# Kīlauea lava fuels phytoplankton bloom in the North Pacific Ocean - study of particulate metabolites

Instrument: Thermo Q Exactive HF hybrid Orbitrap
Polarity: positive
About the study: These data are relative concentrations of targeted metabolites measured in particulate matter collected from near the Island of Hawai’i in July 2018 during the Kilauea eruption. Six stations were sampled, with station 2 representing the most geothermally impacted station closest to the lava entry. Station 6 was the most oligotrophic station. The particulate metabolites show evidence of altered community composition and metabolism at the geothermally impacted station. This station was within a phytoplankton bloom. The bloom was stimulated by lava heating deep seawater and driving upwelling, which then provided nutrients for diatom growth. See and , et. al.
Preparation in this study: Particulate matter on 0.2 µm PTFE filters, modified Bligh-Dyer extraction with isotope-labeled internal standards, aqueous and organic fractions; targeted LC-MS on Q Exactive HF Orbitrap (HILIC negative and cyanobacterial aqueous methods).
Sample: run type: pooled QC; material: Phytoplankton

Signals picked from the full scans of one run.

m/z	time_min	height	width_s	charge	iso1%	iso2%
123.041	0.52	1.4e7	1	-	-	-
113.964	0.53	1.5e7	2	-	-	-
158.961	0.53	6.7e6	3	1	3	-
154.990	0.53	6.6e6	4	1	2	-
172.956	0.53	4.2e6	3	-	-	-
171.993	0.53	2.8e6	3	1	5	2
131.974	0.53	2.1e6	3	1	2	-
148.977	0.53	1.9e6	3	1	2	-
174.953	0.53	1.2e6	3	-	-	-
149.940	0.53	1.2e6	3	-	-	-
200.972	0.53	8.7e5	3	-	-	-
137.988	0.53	8.6e5	4	-	-	-
172.977	0.53	8.5e5	2	-	-	-
199.988	0.53	2.0e6	3	1	6	-
186.956	0.53	1.5e6	3	1	4	-
176.972	0.53	1.3e6	3	1	3	-
169.977	0.53	1.0e6	3	1	4	-
118.086	0.54	2.5e6	4	1	5	-
145.035	0.54	1.3e6	4	1	4	-
194.118	0.54	1.0e6	4	1	12	-
118.065	0.55	2.1e6	4	1	8	-
212.074	0.56	1.5e6	4	1	10	6
95.050	0.56	1.6e6	3	1	6	-
100.076	0.56	9.5e5	6	1	5	-
120.024	0.57	2.3e6	4	-	-	-
94.006	0.57	1.3e6	4	1	2	34
93.022	0.57	1.1e6	4	-	-	-
143.040	0.58	2.5e6	3	-	-	-
158.003	0.58	2.4e6	2	-	-	-
130.008	0.58	1.4e6	2	-	-	-
141.006	0.58	4.4e6	2	-	-	-
182.033	0.58	2.7e6	2	-	-	-
159.017	0.58	2.6e6	2	-	-	-
144.982	0.58	2.2e6	7	-	-	-
143.004	0.58	1.5e6	2	-	-	-
184.030	0.58	1.0e6	1	-	-	-
146.980	0.58	9.0e5	5	-	-	-
161.014	0.58	9.0e5	2	-	-	-
117.991	0.58	8.7e5	2	-	-	-
168.025	0.59	9.1e5	3	-	-	-
151.035	0.59	3.2e8	3	1	5	14
128.019	0.59	1.1e8	3	1	2	14
152.036	0.59	4.0e7	3	1	8	5
167.013	0.59	3.3e7	2	1	5	-
125.986	0.59	3.3e7	2	1	3	-
265.016	0.59	2.2e7	1	1	20	27
154.514	0.59	1.5e7	1	-	-	-
242.000	0.59	1.5e7	1	1	23	27
129.020	0.59	1.4e7	3	1	7	-
143.997	0.59	1.1e7	2	-	-	-
192.062	0.59	1.1e7	3	1	7	14
211.004	0.59	1.0e7	2	2	36	-
169.046	0.59	8.9e6	3	1	10	12
146.030	0.59	7.1e6	3	1	11	-
180.073	0.59	6.2e6	3	-	-	-
199.496	0.59	6.1e6	2	2	37	-
111.010	0.59	5.8e6	3	-	-	-
259.464	0.59	4.7e6	2	-	-	-
212.002	0.59	4.0e6	2	2	27	-
218.993	0.59	3.2e6	2	2	24	-
223.989	0.59	3.0e6	1	-	-	-
260.463	0.59	3.0e6	2	2	45	-
259.965	0.59	2.8e6	2	-	-	-
200.494	0.59	2.5e6	2	-	-	-
198.479	0.59	2.4e6	2	-	-	-
190.490	0.59	2.3e6	2	-	-	-
91.543	0.59	2.1e6	3	-	-	-
187.988	0.59	1.8e6	2	-	-	-
218.984	0.59	1.6e6	1	-	-	-
278.961	0.59	1.5e6	4	-	-	-
165.051	0.59	1.5e6	3	-	-	-
268.451	0.59	1.3e6	4	-	-	-
279.977	0.59	1.2e6	2	-	-	-
193.063	0.59	1.2e6	3	-	-	-
352.453	0.59	1.1e6	3	-	-	-
208.039	0.59	1.1e6	2	-	-	-
351.955	0.59	1.1e6	2	-	-	-
316.611	0.59	1.0e6	1	-	-	-
274.460	0.59	1.0e6	2	-	-	-
333.430	0.59	1.0e6	3	-	-	-
190.991	0.59	1.0e6	1	-	-	-
101.028	0.59	9.8e5	4	-	-	-
281.450	0.59	9.6e5	4	-	-	-
191.489	0.59	9.6e5	3	-	-	-
316.277	0.59	9.6e5	2	-	-	-
195.977	0.59	9.4e5	2	-	-	-
287.966	0.59	9.2e5	3	-	-	-
199.478	0.59	8.5e5	4	-	-	-
110.009	0.60	5.0e7	3	1	2	14
142.052	0.60	7.5e6	3	1	8	-
168.565	0.60	2.5e6	3	-	-	-
95.546	0.60	2.4e6	3	-	-	-
142.054	0.60	2.4e6	4	-	-	-
351.454	0.60	1.5e6	2	-	-	-
273.462	0.60	1.4e6	2	2	37	-
105.004	0.60	1.3e6	3	-	-	-
316.943	0.60	1.1e6	2	3	66	-
339.946	0.60	8.9e5	3	-	-	-
270.972	0.60	5.9e6	4	1	22	29
102.536	0.60	3.8e6	4	-	-	-
286.950	0.60	3.7e6	4	-	-	-
111.040	0.60	3.7e6	4	-	-	-
332.937	0.60	2.0e6	2	3	50	-
331.938	0.60	2.0e6	3	3	77	-
338.929	0.60	1.9e6	2	-	-	-
134.001	0.60	1.3e6	2	-	-	-
339.928	0.60	1.2e6	3	-	-	-
104.031	0.60	1.2e6	3	-	-	-
139.985	0.60	1.1e6	2	-	-	-
222.619	0.60	9.4e5	3	-	-	-
176.524	0.60	9.0e5	3	-	-	-
452.875	0.60	8.9e5	2	-	-	-
123.041	0.61	4.1e8	3	1	4	16
94.046	0.61	1.2e8	3	1	1	-
124.041	0.61	5.4e7	3	1	5	5
164.067	0.61	5.2e7	4	1	6	15
100.025	0.61	5.0e7	3	1	15	21
174.527	0.61	4.8e7	3	2	23	-
102.034	0.61	4.7e7	4	-	-	-
97.992	0.61	2.7e7	4	-	-	-
95.044	0.61	2.6e7	3	-	-	-
155.012	0.61	2.6e7	3	1	5	-
94.546	0.61	1.7e7	3	-	-	-
175.526	0.61	1.4e7	3	-	-	-
139.018	0.61	1.2e7	4	-	-	-
94.547	0.61	1.2e7	3	-	-	-
143.049	0.61	8.7e6	4	-	-	-
118.035	0.61	8.0e6	4	1	14	18
165.068	0.61	7.2e6	3	1	7	-
237.983	0.61	5.0e6	3	2	29	-
288.983	0.61	4.2e6	4	1	26	35
122.547	0.61	2.9e6	4	-	-	-
267.453	0.61	2.5e6	3	-	-	-
94.544	0.61	2.4e6	2	-	-	-
297.952	0.61	2.4e6	3	2	37	-
234.495	0.61	2.4e6	3	2	41	-
262.050	0.61	2.2e6	3	-	-	-
155.512	0.61	2.2e6	3	-	-	-
162.504	0.61	2.0e6	3	2	33	-
436.915	0.61	1.7e6	3	-	-	-
302.453	0.61	1.6e6	2	2	60	-
221.971	0.61	1.5e6	2	-	-	-
294.464	0.61	1.4e6	3	-	-	-
356.922	0.61	1.2e6	3	-	-	-
408.920	0.61	1.2e6	3	-	-	-
292.625	0.61	1.1e6	2	-	-	-
176.026	0.61	1.1e6	3	-	-	-
311.999	0.61	1.1e6	4	-	-	-
185.005	0.61	1.1e6	3	-	-	-
210.463	0.61	1.1e6	3	-	-	-
318.966	0.61	1.1e6	2	-	-	-
235.494	0.61	1.1e6	3	-	-	-
188.062	0.61	1.0e6	3	-	-	-
155.514	0.61	1.0e6	3	-	-	-
492.362	0.61	1.0e6	2	2	91	-
484.874	0.61	9.9e5	2	-	-	-
112.987	0.61	9.5e5	3	-	-	-
148.027	0.61	9.0e5	5	-	-	-
425.877	0.61	8.4e5	2	-	-	-
154.013	0.61	8.5e7	3	2	23	-
141.051	0.61	5.9e7	4	-	-	-
163.019	0.61	4.7e7	3	2	22	-
162.002	0.61	4.3e7	3	1	2	3
142.506	0.61	2.5e7	3	-	-	-
150.494	0.61	2.3e7	3	2	11	-
182.516	0.61	1.5e7	3	-	-	-
90.526	0.61	1.3e7	4	-	-	-
164.018	0.61	1.3e7	3	-	-	-
133.500	0.61	5.2e6	3	-	-	-
103.051	0.61	5.0e6	3	-	-	-
224.460	0.61	4.2e6	2	2	19	-
162.503	0.61	3.7e6	3	2	18	-
296.953	0.61	3.6e6	2	2	59	-
325.455	0.61	3.3e6	3	2	42	-
158.483	0.61	3.2e6	3	-	-	-
245.972	0.61	3.2e6	2	-	-	-
317.467	0.61	3.1e6	3	2	66	-
127.478	0.61	2.8e6	2	-	-	-
290.944	0.61	2.4e6	2	2	37	-
172.006	0.61	2.3e6	3	-	-	-
257.498	0.61	2.3e6	3	2	40	-
195.040	0.61	2.2e6	3	2	32	-
177.016	0.61	2.1e6	3	-	-	-
311.458	0.61	1.9e6	2	2	50	-
140.503	0.61	1.8e6	2	-	-	-
156.011	0.61	1.8e6	3	-	-	-
131.498	0.61	1.7e6	2	-	-	-
216.471	0.61	1.7e6	2	-	-	-
111.533	0.61	1.5e6	3	-	-	-
333.444	0.61	1.5e6	2	-	-	-
190.504	0.61	1.5e6	3	-	-	-
232.449	0.61	1.4e6	2	-	-	-
225.459	0.61	1.4e6	2	-	-	-
374.914	0.61	1.4e6	2	-	-	-
368.398	0.61	1.3e6	2	-	-	-
164.518	0.61	1.3e6	3	-	-	-
360.410	0.61	1.3e6	2	-	-	-
242.977	0.61	1.3e6	3	-	-	-
337.264	0.61	1.3e6	2	3	92	-
243.483	0.61	1.2e6	3	-	-	-
286.444	0.61	1.2e6	2	-	-	-
307.431	0.61	1.2e6	2	-	-	-
178.996	0.61	1.2e6	3	-	-	-
238.982	0.61	1.2e6	3	-	-	-
294.432	0.61	1.1e6	2	-	-	-
292.959	0.61	1.1e6	2	-	-	-
295.462	0.61	1.1e6	2	-	-	-
114.498	0.61	1.1e6	3	-	-	-
299.443	0.61	1.0e6	3	-	-	-
246.989	0.61	1.0e6	2	-	-	-
312.456	0.61	1.0e6	2	-	-	-
253.979	0.61	1.0e6	2	-	-	-
231.975	0.61	9.9e5	2	-	-	-
270.954	0.61	9.8e5	2	-	-	-
365.927	0.61	9.6e5	2	-	-	-
102.527	0.61	9.6e5	3	-	-	-
212.952	0.61	9.0e5	2	-	-	-
148.492	0.61	8.8e5	2	-	-	-
263.934	0.61	8.8e5	3	-	-	-
173.990	0.61	8.6e5	2	-	-	-
105.492	0.61	8.5e5	2	-	-	-
121.992	0.61	8.4e5	3	-	-	-
303.451	0.61	8.4e5	2	-	-	-
135.467	0.61	8.4e5	2	-	-	-
151.511	0.62	2.7e7	3	2	22	-
171.008	0.62	1.7e7	3	-	-	-
159.500	0.62	1.4e7	3	2	11	-
236.985	0.62	1.2e7	3	2	38	-
244.974	0.62	9.7e6	3	2	25	-
138.986	0.62	8.4e6	3	-	-	-
140.003	0.62	7.5e6	2	-	-	-
143.504	0.62	6.7e6	3	-	-	-
152.510	0.62	6.6e6	3	-	-	-
304.942	0.62	6.2e6	2	2	41	-
147.992	0.62	6.1e6	3	-	-	-
130.998	0.62	5.8e6	2	-	-	-
225.477	0.62	5.3e6	3	2	35	-
141.489	0.62	5.3e6	3	-	-	-
233.466	0.62	5.1e6	2	-	-	-
169.991	0.62	5.0e6	3	-	-	-
179.981	0.62	4.9e6	3	-	-	-
160.516	0.62	4.7e6	3	-	-	-
222.987	0.62	3.5e6	3	2	36	-
242.484	0.62	3.4e6	3	2	23	-
312.931	0.62	3.1e6	2	2	32	-
230.976	0.62	2.8e6	3	-	-	-
305.940	0.62	2.7e6	3	2	38	-
136.484	0.62	2.7e6	3	-	-	-
305.959	0.62	2.6e6	3	2	60	-
293.434	0.62	2.5e6	2	2	36	-
226.475	0.62	2.4e6	3	-	-	-
245.990	0.62	2.4e6	3	2	36	-
313.947	0.62	2.3e6	2	2	40	-
183.514	0.62	2.1e6	3	-	-	-
197.006	0.62	2.1e6	3	2	30	-
149.008	0.62	2.0e6	3	-	-	-
101.053	0.62	2.0e6	3	-	-	-
116.002	0.62	2.0e6	4	-	-	-
223.986	0.62	2.0e6	3	2	32	-
332.604	0.62	1.9e6	2	-	-	-
385.924	0.62	1.8e6	2	-	-	-
306.957	0.62	1.8e6	3	2	50	-
326.454	0.62	1.8e6	3	2	38	-
185.498	0.62	1.7e6	3	-	-	-
146.975	0.62	1.7e6	2	-	-	-
373.916	0.62	1.7e6	2	2	49	-
129.981	0.62	1.7e6	3	-	-	-
386.422	0.62	1.6e6	2	2	73	-
234.464	0.62	1.6e6	2	-	-	-
134.499	0.62	1.5e6	3	-	-	-
99.532	0.62	1.5e6	4	-	-	-
285.445	0.62	1.5e6	3	-	-	-
131.996	0.62	1.5e6	3	-	-	-
171.508	0.62	1.5e6	3	-	-	-
378.434	0.62	1.5e6	2	2	61	-
446.391	0.62	1.5e6	2	2	44	-
301.423	0.62	1.5e6	2	-	-	-
314.946	0.62	1.4e6	2	-	-	-
372.583	0.62	1.4e6	1	-	-	-
167.488	0.62	1.3e6	2	-	-	-
393.413	0.62	1.3e6	2	-	-	-
359.411	0.62	1.3e6	2	-	-	-
377.936	0.62	1.3e6	2	-	-	-
424.897	0.62	1.3e6	3	-	-	-
302.439	0.62	1.3e6	2	-	-	-
292.417	0.62	1.3e6	2	-	-	-
445.392	0.62	1.3e6	2	2	87	-
211.479	0.62	1.2e6	3	-	-	-
364.910	0.62	1.2e6	2	-	-	-
221.957	0.62	1.2e6	2	-	-	-
366.925	0.62	1.1e6	2	-	-	-
291.943	0.62	1.1e6	2	-	-	-
161.515	0.62	1.1e6	3	-	-	-
294.964	0.62	1.1e6	3	-	-	-
258.497	0.62	1.1e6	3	-	-	-
417.888	0.62	1.1e6	2	-	-	-
284.429	0.62	1.1e6	2	-	-	-
156.997	0.62	1.1e6	3	-	-	-
350.913	0.62	1.1e6	2	-	-	-
491.363	0.62	1.1e6	2	2	80	-
91.028	0.62	1.0e6	3	-	-	-
432.868	0.62	1.0e6	2	-	-	-
285.946	0.62	1.0e6	2	-	-	-
372.899	0.62	1.0e6	2	-	-	-
303.469	0.62	1.0e6	2	-	-	-
324.932	0.62	9.9e5	2	-	-	-
453.381	0.62	9.5e5	1	-	-	-
155.980	0.62	9.4e5	2	-	-	-
181.979	0.62	9.3e5	3	-	-	-
241.454	0.62	9.2e5	2	-	-	-
218.451	0.62	9.1e5	2	-	-	-
454.380	0.62	9.1e5	1	-	-	-
176.027	0.62	8.9e5	3	-	-	-
212.478	0.62	8.8e5	2	-	-	-
346.918	0.62	8.7e5	3	-	-	-
382.904	0.62	8.7e5	2	-	-	-
298.933	0.62	8.6e5	2	-	-	-
503.372	0.62	8.4e5	2	-	-	-
259.446	0.62	8.3e5	2	-	-	-
202.997	0.62	5.3e7	3	1	3	12
172.024	0.62	6.3e6	3	2	25	-
203.998	0.62	5.9e6	2	-	-	-
183.532	0.62	4.9e6	3	-	-	-
195.959	0.62	2.9e6	2	-	-	-
250.473	0.62	2.4e6	2	-	-	-
385.424	0.62	2.3e6	2	-	-	-
322.934	0.62	2.0e6	2	-	-	-
318.465	0.62	1.9e6	2	-	-	-
173.023	0.62	1.8e6	3	-	-	-
180.013	0.62	1.7e6	2	-	-	-
291.961	0.62	1.7e6	3	2	49	-
431.936	0.62	1.7e6	3	1	37	37
252.962	0.62	1.7e6	3	-	-	-
245.024	0.62	1.6e6	2	-	-	-
168.505	0.62	1.6e6	3	-	-	-
234.482	0.62	1.6e6	3	-	-	-
183.016	0.62	1.5e6	3	-	-	-
377.435	0.62	1.5e6	2	-	-	-
447.914	0.62	1.4e6	3	-	-	-
265.487	0.62	1.4e6	2	-	-	-
213.969	0.62	1.4e6	3	-	-	-
165.508	0.62	1.3e6	3	-	-	-
330.923	0.62	1.2e6	2	-	-	-
262.966	0.62	1.2e6	2	-	-	-
438.403	0.62	1.2e6	2	2	52	-
313.929	0.62	1.2e6	2	-	-	-
238.965	0.62	1.2e6	2	-	-	-
484.374	0.62	1.2e6	2	-	-	-
503.870	0.62	1.1e6	2	-	-	-
321.936	0.62	1.1e6	3	-	-	-
219.468	0.62	1.1e6	3	-	-	-
367.400	0.62	1.0e6	2	-	-	-
306.939	0.62	9.8e5	2	-	-	-
314.977	0.62	9.8e5	3	-	-	-
165.016	0.62	9.5e5	3	-	-	-
493.361	0.62	9.3e5	2	-	-	-
315.976	0.62	9.2e5	2	-	-	-
198.005	0.62	8.4e5	3	-	-	-
437.404	0.62	8.3e5	2	-	-	-
231.993	0.62	8.2e5	2	-	-	-
244.024	0.63	1.8e7	2	-	-	-
221.008	0.63	1.3e7	2	1	11	11
218.975	0.63	1.1e7	3	-	-	-
368.940	0.63	6.3e6	1	-	-	-
260.001	0.63	3.8e6	2	-	-	-
197.992	0.63	3.2e6	3	-	-	-
384.917	0.63	3.1e6	1	-	-	-
340.945	0.63	2.0e6	3	-	-	-
246.022	0.63	1.9e6	2	-	-	-
160.498	0.63	1.5e6	3	-	-	-
191.521	0.63	1.1e6	3	-	-	-
184.531	0.63	1.0e6	4	-	-	-
229.958	0.63	7.7e6	2	-	-	-
142.939	0.63	7.0e6	1	-	-	-
245.936	0.63	3.5e6	2	-	-	-
390.922	0.63	2.7e6	1	-	-	-
370.937	0.63	2.1e6	1	-	-	-
231.956	0.63	1.0e6	1	-	-	-
316.978	0.64	1.0e7	1	1	26	31
211.004	0.64	7.5e6	1	-	-	-
199.496	0.64	4.4e6	1	-	-	-
332.955	0.64	3.8e6	1	-	-	-
293.962	0.64	3.1e6	1	-	-	-
309.939	0.64	1.8e6	1	-	-	-
267.953	0.64	1.3e6	4	-	-	-
291.929	0.64	1.2e6	3	-	-	-
452.893	0.64	1.1e6	3	-	-	-
222.920	0.64	1.1e6	1	-	-	-
230.958	0.64	9.4e5	2	-	-	-
141.006	0.64	4.3e7	1	1	4	46
159.017	0.64	3.0e7	2	1	3	49
182.033	0.64	2.9e7	2	1	6	45
117.991	0.64	1.3e7	2	1	9	29
254.987	0.64	1.1e7	1	-	-	-
136.001	0.64	6.7e6	2	-	-	-
256.984	0.64	5.7e6	1	-	-	-
142.007	0.64	4.7e6	1	-	-	-
251.940	0.64	4.4e6	1	-	-	-
228.924	0.64	3.6e6	1	-	-	-
160.018	0.64	3.4e6	1	-	-	-
